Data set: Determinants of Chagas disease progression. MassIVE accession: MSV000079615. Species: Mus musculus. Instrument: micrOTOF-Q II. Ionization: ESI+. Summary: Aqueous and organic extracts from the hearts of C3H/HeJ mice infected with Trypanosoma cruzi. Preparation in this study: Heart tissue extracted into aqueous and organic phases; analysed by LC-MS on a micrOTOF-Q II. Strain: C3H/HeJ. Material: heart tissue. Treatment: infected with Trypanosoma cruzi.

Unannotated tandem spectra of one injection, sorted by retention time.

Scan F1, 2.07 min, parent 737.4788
>10%: 110.0735; 114.0541; 120.0826; 129.1023; 132.0810; 159.0964; 177.1033; 186.1175; 187.1408; 215.1391; 217.0793; 229.0843; 282.1385; 300.1271

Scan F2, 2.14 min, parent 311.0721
>10%: 92.0510; 108.0469; 154.0637; 156.0138; 156.0801; 173.0603; 218.0251; 230.0814; 245.1058 | <10%: 127.0516; 141.0546; 155.0701; 157.0803; 246.1068

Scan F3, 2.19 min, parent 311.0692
>10%: 92.0497; 108.0465; 109.0472; 127.0537; 154.0647; 155.0733; 156.0147; 156.0796; 157.0827; 173.0613; 218.0265; 230.0829; 245.1058 | <10%: 125.0602

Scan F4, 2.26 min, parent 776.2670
>10%: 110.0714; 112.0898; 120.0828; 129.1030; 136.0766; 159.0913; 183.1107; 187.1397; 226.1302; 229.0926; 240.1349; 264.1139; 325.1875; 328.1714

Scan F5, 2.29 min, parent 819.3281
>10%: 110.0746; 120.0818; 129.1022; 159.0889; 201.1204; 215.1380; 226.1240; 229.0813; 231.0972; 282.1439; 299.1591; 300.1206; 312.1675; 430.2031

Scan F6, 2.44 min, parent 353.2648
>10%: 95.0865; 133.1028; 143.0856; 145.1035; 147.1201; 157.1049; 273.2272; 283.2090; 291.2292; 300.2280; 301.2180; 302.2174; 318.2453; 319.2311

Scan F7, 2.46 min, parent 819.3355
>10%: 110.0730; 120.0816; 129.1043; 136.0795; 159.0961; 173.1316; 187.1440; 229.0829; 231.1190; 241.1329; 282.1313; 299.1597; 316.1817; 347.1886

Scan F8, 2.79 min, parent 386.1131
>10%: 229.1101; 230.1150; 231.1239; 293.0697 | <10%: 106.0669; 125.0580; 203.1039; 215.0959; 305.1206; 320.1524; 321.1583

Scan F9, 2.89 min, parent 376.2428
>10%: 125.0724; 208.1451; 209.1303; 218.1306; 275.1774; 292.2045; 293.1907; 302.1878; 303.1913 | <10%: 126.0567; 210.1270; 219.1216; 294.1933; 358.2489

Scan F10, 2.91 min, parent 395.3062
>10%: 302.1882; 376.2599; 377.2623 | <10%: 209.1285; 275.1772; 292.2039; 293.1919

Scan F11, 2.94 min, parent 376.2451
>10%: 209.1296; 218.1316; 275.1779; 292.2036; 293.1902; 302.1872; 303.1872; 358.2483 | <10%: 125.0721; 208.1470; 274.1898; 276.1801; 294.1930

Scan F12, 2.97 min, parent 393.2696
>10%: 302.1862; 376.2569; 377.2630 | <10%: 275.1725; 292.2010; 293.1933; 343.2619; 378.2596
